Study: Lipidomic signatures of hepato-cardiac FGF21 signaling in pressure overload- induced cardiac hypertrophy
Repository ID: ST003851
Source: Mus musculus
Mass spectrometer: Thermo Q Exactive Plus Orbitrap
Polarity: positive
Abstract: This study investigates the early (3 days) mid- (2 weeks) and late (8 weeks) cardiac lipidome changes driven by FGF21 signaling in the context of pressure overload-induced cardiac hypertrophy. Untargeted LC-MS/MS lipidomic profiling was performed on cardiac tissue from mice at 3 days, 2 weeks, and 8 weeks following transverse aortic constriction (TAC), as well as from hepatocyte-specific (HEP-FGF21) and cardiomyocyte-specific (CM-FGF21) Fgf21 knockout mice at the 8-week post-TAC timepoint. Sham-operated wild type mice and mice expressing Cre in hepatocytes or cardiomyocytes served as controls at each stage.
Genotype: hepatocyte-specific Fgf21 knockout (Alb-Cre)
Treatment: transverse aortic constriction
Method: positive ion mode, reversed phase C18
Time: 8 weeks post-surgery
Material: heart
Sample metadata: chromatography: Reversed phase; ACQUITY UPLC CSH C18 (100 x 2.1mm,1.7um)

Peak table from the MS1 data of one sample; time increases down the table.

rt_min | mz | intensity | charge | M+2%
15.56 | 236.140 | 7.6e5 | - | -
15.65 | 212.148 | 7.8e5 | - | -
15.65 | 242.150 | 7.2e5 | - | -
15.65 | 173.108 | 7.2e5 | - | -
15.68 | 275.187 | 7.7e5 | - | -
15.68 | 284.252 | 7.3e5 | - | -
15.68 | 262.155 | 7.2e5 | - | -
15.71 | 283.202 | 8.1e5 | - | -
15.71 | 307.249 | 7.5e5 | - | -
15.92 | 297.229 | 7.9e5 | - | -
15.92 | 163.087 | 7.6e5 | - | -
15.95 | 152.127 | 7.7e5 | - | -
15.98 | 235.189 | 7.5e5 | - | -
15.98 | 268.238 | 6.8e5 | - | -
16.06 | 313.212 | 7.0e5 | - | -
16.09 | 255.182 | 6.8e5 | - | -
16.09 | 280.221 | 6.5e5 | - | -
16.15 | 197.202 | 7.3e5 | - | -
16.15 | 224.187 | 7.2e5 | - | -
16.15 | 188.165 | 7.1e5 | - | -
16.15 | 252.179 | 6.9e5 | - | -
16.22 | 278.242 | 6.2e5 | - | -
16.27 | 209.176 | 7.5e5 | - | -
16.30 | 183.157 | 6.5e5 | - | -
16.30 | 272.176 | 6.2e5 | - | -
16.36 | 272.197 | 7.4e5 | - | -
16.36 | 298.212 | 6.1e5 | - | -
16.39 | 279.182 | 7.5e5 | - | -
16.42 | 223.155 | 7.1e5 | - | -
16.42 | 236.195 | 6.9e5 | - | -
16.42 | 270.181 | 6.1e5 | - | -
16.45 | 308.197 | 7.2e5 | - | -
16.48 | 236.140 | 6.5e5 | - | -
16.51 | 189.103 | 5.7e5 | - | -
16.54 | 340.394 | 6.3e5 | - | -
16.54 | 269.176 | 6.1e5 | - | -
16.57 | 233.129 | 7.1e5 | - | -
16.57 | 299.197 | 6.7e5 | - | -
16.60 | 197.184 | 6.9e5 | - | -
16.60 | 185.201 | 6.8e5 | - | -
16.66 | 284.212 | 6.9e5 | - | -
16.66 | 280.238 | 6.1e5 | - | -
16.69 | 159.121 | 7.4e5 | - | -
16.69 | 202.108 | 7.3e5 | - | -
16.69 | 193.161 | 6.9e5 | - | -
16.69 | 307.238 | 6.4e5 | - | -
16.69 | 265.166 | 6.3e5 | - | -
16.69 | 285.217 | 6.2e5 | - | -
16.69 | 295.249 | 6.0e5 | - | -
16.72 | 255.182 | 6.4e5 | - | -
16.81 | 257.150 | 6.9e5 | - | -
16.81 | 163.108 | 6.8e5 | - | -
16.81 | 209.176 | 6.6e5 | - | -
16.87 | 157.097 | 6.5e5 | - | -
16.93 | 223.155 | 6.8e5 | - | -
16.99 | 315.254 | 6.2e5 | - | -
17.02 | 159.113 | 8.0e5 | - | -
17.02 | 268.238 | 6.9e5 | - | -
17.05 | 284.212 | 7.2e5 | - | -
17.05 | 236.212 | 7.0e5 | - | -
17.05 | 482.406 | 6.1e5 | - | -
17.05 | 151.112 | 5.5e5 | - | -
17.08 | 280.221 | 7.1e5 | - | -
17.11 | 285.334 | 6.9e5 | - | -
17.13 | 396.332 | 8.1e5 | - | -
17.13 | 197.184 | 7.7e5 | - | -
17.13 | 238.199 | 6.0e5 | - | -
17.19 | 193.097 | 7.9e5 | - | -
17.19 | 291.237 | 6.9e5 | - | -
17.22 | 163.087 | 7.5e5 | - | -
17.22 | 168.121 | 7.0e5 | - | -
17.22 | 529.415 | 5.9e5 | - | -
17.25 | 155.155 | 7.7e5 | - | -
17.25 | 305.245 | 6.5e5 | - | -
17.25 | 158.137 | 6.2e5 | - | -
17.25 | 272.176 | 6.1e5 | - | -
17.25 | 333.284 | 5.4e5 | - | -
17.28 | 183.157 | 7.3e5 | - | -
17.28 | 238.180 | 6.9e5 | - | -
17.37 | 924.648 | 7.3e5 | - | -
17.43 | 305.222 | 6.2e5 | - | -
17.49 | 228.134 | 7.8e5 | - | -
17.49 | 308.197 | 7.2e5 | - | -
17.49 | 202.108 | 7.0e5 | - | -
17.49 | 211.192 | 6.6e5 | - | -
17.52 | 284.212 | 6.3e5 | - | -
17.55 | 348.295 | 7.6e5 | - | -
17.55 | 236.140 | 7.0e5 | - | -
17.55 | 285.334 | 7.0e5 | - | -
17.55 | 793.573 | 6.6e5 | - | -
17.58 | 313.212 | 6.6e5 | - | -
17.67 | 238.202 | 6.4e5 | - | -
17.67 | 159.121 | 6.4e5 | - | -
17.73 | 529.368 | 6.9e5 | - | -
17.79 | 193.161 | 7.4e5 | - | -
17.79 | 214.119 | 6.9e5 | - | -
17.82 | 157.170 | 7.2e5 | - | -
17.82 | 189.103 | 6.9e5 | - | -
17.82 | 209.176 | 6.5e5 | - | -
17.85 | 333.284 | 7.3e5 | - | -
